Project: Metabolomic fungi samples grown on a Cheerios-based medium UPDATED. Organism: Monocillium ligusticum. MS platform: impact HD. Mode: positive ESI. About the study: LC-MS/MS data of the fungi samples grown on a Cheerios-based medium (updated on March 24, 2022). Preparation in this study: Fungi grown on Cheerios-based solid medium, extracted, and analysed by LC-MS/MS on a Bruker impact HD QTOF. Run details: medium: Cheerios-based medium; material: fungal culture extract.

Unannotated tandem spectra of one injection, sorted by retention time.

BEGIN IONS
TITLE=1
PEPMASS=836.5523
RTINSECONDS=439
123.042 118
137.055 58
181.084 91
195.100 56
197.081 55
209.077 55
221.113 50
237.110 48
255.119 58
385.181 78
459.220 62
484.266 75
486.283 61
512.267 70
558.340 68
586.337 117
660.409 82
688.412 153
689.406 76
734.483 110
762.477 71
836.555 999
END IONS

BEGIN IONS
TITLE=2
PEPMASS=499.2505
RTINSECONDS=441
121.060 261
122.095 316
123.041 957
137.056 235
153.052 235
163.074 230
179.068 386
181.083 999
183.063 312
193.082 442
195.098 514
197.078 390
209.082 225
223.095 328
235.127 210
237.112 466
239.125 215
251.124 290
255.120 474
267.119 334
295.153 519
499.248 228
END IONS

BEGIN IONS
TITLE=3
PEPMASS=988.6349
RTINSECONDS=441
123.041 24
137.057 26
138.064 11
181.083 10
195.099 13
197.077 22
209.076 24
237.108 20
251.091 13
251.127 12
255.121 21
267.121 17
325.169 10
327.139 11
369.190 11
411.209 13
473.239 10
499.254 13
932.569 9
933.583 12
986.619 102
988.635 999
END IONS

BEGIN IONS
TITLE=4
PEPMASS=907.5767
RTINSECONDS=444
123.040 21
137.057 7
195.097 9
197.076 10
211.093 9
221.116 6
223.091 6
237.111 9
253.102 6
255.119 7
367.172 7
459.219 6
473.236 6
515.243 7
517.263 7
545.285 6
845.536 7
851.504 20
852.523 7
905.487 6
905.564 92
907.577 999
END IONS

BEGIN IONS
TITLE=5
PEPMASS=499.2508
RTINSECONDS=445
121.062 348
122.097 239
123.041 935
137.057 635
163.072 311
165.050 316
179.071 259
181.083 999
183.063 213
195.100 525
197.078 280
223.092 434
237.110 763
251.089 259
253.106 273
255.119 773
281.137 276
295.151 405
297.132 239
309.169 227
367.173 266
497.279 381
END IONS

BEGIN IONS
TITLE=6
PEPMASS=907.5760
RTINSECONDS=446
123.042 23
137.055 23
183.063 13
193.085 11
197.079 19
209.078 27
221.116 14
235.128 13
253.105 20
255.121 12
285.131 14
381.187 12
413.181 11
415.195 11
471.216 12
493.245 12
851.512 34
852.508 13
903.618 13
904.616 24
905.558 77
907.577 999
END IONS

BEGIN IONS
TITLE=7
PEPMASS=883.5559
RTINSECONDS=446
123.040 19
137.057 8
179.067 13
181.083 12
193.083 13
197.077 9
209.079 10
237.106 15
251.128 13
253.102 9
255.123 9
295.147 9
425.216 9
443.222 13
459.236 10
471.217 10
483.257 9
561.305 9
827.498 26
828.500 12
881.527 15
883.555 999
END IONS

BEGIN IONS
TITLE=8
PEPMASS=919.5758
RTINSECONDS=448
123.041 6
863.517 24
864.515 10
916.607 7
919.575 999
END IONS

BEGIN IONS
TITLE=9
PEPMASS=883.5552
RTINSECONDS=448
123.041 30
137.057 23
181.082 12
195.099 38
197.076 28
209.079 17
221.114 15
223.095 15
237.110 21
253.103 33
255.119 14
267.122 17
283.131 19
309.170 12
387.199 12
397.188 13
453.207 15
483.256 15
827.489 28
829.498 13
881.531 19
883.555 999
END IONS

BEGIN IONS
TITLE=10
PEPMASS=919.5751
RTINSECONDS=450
279.158 8
863.514 22
864.514 14
916.606 12
917.616 9
919.574 999
END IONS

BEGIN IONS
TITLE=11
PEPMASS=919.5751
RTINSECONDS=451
123.042 9
137.057 9
181.083 7
195.098 8
209.081 10
255.120 5
267.121 5
271.118 6
279.154 11
443.229 5
789.427 7
863.512 25
864.519 15
915.605 7
916.609 23
917.619 9
919.576 999
END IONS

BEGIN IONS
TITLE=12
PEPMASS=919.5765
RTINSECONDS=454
123.040 62
164.081 38
179.070 38
179.103 50
181.083 64
195.099 44
197.077 48
209.078 81
251.121 49
253.104 42
255.125 50
267.123 45
311.152 39
313.129 38
455.235 40
459.222 47
461.235 43
473.233 38
863.512 39
916.619 140
917.617 97
919.576 999
END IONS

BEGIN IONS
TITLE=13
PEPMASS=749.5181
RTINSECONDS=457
122.096 20
123.041 38
137.058 16
139.074 15
181.083 15
193.085 14
195.098 15
197.077 14
205.086 22
237.110 15
251.091 28
255.121 31
323.145 15
329.159 30
369.185 19
381.188 17
385.179 21
387.199 43
403.193 17
693.455 28
747.503 349
749.518 999
END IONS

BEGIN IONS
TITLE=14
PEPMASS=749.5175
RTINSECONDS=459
123.040 32
137.056 31
139.077 18
205.083 21
209.077 20
237.110 46
251.091 112
253.102 17
255.120 18
269.103 32
385.179 23
387.200 45
443.224 22
575.351 24
635.377 29
687.487 30
688.481 26
693.460 22
694.457 20
747.425 18
747.505 410
749.518 999
END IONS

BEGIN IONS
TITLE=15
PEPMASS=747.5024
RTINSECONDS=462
123.040 48
137.057 65
181.081 53
205.085 65
209.078 49
223.091 61
233.082 80
237.108 42
251.091 175
252.095 45
255.120 86
269.102 285
270.103 53
385.182 46
387.202 74
575.354 72
635.386 49
687.483 164
688.476 50
744.538 207
745.542 121
747.503 999
END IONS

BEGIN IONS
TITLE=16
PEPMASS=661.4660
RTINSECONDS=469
123.040 156
137.055 132
179.068 110
195.098 119
197.078 204
207.064 105
209.078 123
225.075 423
255.121 88
269.136 81
271.115 87
313.164 92
329.156 210
341.159 123
343.173 79
345.154 83
489.323 130
549.343 186
601.442 108
658.505 370
659.508 256
661.468 999
END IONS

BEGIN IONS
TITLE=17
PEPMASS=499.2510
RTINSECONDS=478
121.060 261
122.095 369
123.040 835
137.057 320
163.073 347
164.078 369
179.065 264
179.103 410
181.083 999
183.063 385
195.098 584
209.078 485
221.114 436
223.095 382
235.129 267
237.110 368
253.104 347
255.119 488
267.118 254
295.150 485
309.129 342
499.252 300
END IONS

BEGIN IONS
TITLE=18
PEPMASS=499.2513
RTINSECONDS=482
121.064 273
122.096 324
123.041 940
137.056 387
179.068 432
179.104 376
181.083 999
183.061 412
193.080 352
195.097 259
197.079 395
209.078 464
223.093 236
235.129 432
237.109 659
251.092 242
251.126 343
253.106 429
253.143 236
255.119 570
295.148 329
499.244 250
END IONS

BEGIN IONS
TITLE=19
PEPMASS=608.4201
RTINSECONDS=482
122.095 35
123.040 80
137.056 55
181.082 38
193.082 52
195.101 42
235.131 49
251.122 48
255.119 66
291.120 33
293.135 33
293.173 34
295.148 39
307.153 41
311.147 35
323.145 66
325.161 39
337.162 35
349.194 41
605.423 106
606.422 87
608.421 999
END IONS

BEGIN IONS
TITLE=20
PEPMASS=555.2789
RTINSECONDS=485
122.095 449
123.041 999
137.057 524
177.087 271
181.083 638
193.084 414
195.099 501
197.078 351
209.078 364
221.115 373
223.094 423
235.131 342
237.111 454
251.126 276
253.104 262
255.117 259
279.122 277
295.150 574
309.128 249
311.146 375
313.159 362
553.280 362
END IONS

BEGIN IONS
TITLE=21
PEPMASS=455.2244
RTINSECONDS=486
121.064 332
123.040 908
137.057 262
179.067 273
181.083 650
193.084 344
195.098 316
197.077 250
209.079 999
237.109 547
251.091 291
253.140 286
255.120 483
265.103 258
267.120 568
281.134 327
283.116 274
323.152 273
325.164 726
453.209 377
453.422 258
455.227 570
END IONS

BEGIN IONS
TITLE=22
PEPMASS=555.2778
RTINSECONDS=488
122.095 524
123.041 999
137.056 388
163.071 279
181.083 521
193.081 406
195.098 388
197.076 342
209.079 401
235.129 240
237.111 579
251.121 298
253.104 338
255.123 277
265.107 299
267.120 349
283.114 321
295.115 265
295.150 445
309.130 373
311.146 223
313.165 250
END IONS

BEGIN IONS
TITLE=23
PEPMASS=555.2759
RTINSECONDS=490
122.096 288
123.041 999
137.057 363
179.105 270
181.084 875
195.100 504
197.078 448
209.078 350
223.094 482
235.128 263
237.109 563
251.126 314
253.102 271
255.116 320
267.120 287
277.142 294
295.114 325
295.153 479
309.129 284
311.149 342
313.159 285
553.291 260
END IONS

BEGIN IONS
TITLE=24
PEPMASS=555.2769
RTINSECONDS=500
123.040 999
137.056 359
179.104 245
181.083 759
183.061 270
193.083 494
195.099 366
197.075 380
209.077 368
223.094 483
235.131 285
237.109 457
253.106 247
255.119 356
267.121 359
295.115 260
295.152 312
311.143 260
313.161 289
325.163 264
552.633 264
555.273 266
END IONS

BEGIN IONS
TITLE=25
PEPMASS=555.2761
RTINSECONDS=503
122.095 382
123.041 999
137.056 485
181.083 663
183.061 263
195.098 436
197.077 439
209.077 403
223.093 324
235.130 340
237.109 378
239.089 234
251.124 354
253.103 359
267.124 245
295.150 298
311.148 290
313.160 268
329.156 250
552.633 364
553.301 221
555.279 327
END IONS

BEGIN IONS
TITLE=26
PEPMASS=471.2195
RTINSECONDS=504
123.041 999
137.056 345
153.052 273
163.071 212
165.049 223
181.084 484
183.061 249
193.083 304
205.081 214
207.097 454
209.077 711
211.094 211
223.094 519
225.077 228
237.108 331
251.127 368
255.120 547
267.119 449
281.135 321
283.114 354
323.144 247
469.242 422
END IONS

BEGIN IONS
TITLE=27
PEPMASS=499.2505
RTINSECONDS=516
121.062 326
122.096 367
123.040 999
137.056 585
179.067 480
179.102 296
181.083 777
193.084 484
195.098 642
197.078 420
209.079 340
223.094 355
237.110 744
251.122 605
253.101 459
253.143 391
255.118 587
267.120 468
283.114 557
295.147 288
497.279 261
499.249 430
END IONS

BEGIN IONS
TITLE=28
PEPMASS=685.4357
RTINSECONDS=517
685.435 999
END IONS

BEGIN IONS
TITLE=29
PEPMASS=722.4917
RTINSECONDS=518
439.204 31
495.266 192
496.268 55
551.328 241
552.331 86
607.391 221
608.394 90
663.453 154
664.457 65
685.436 999
686.439 216
END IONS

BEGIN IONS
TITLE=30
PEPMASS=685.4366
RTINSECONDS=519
685.436 999
END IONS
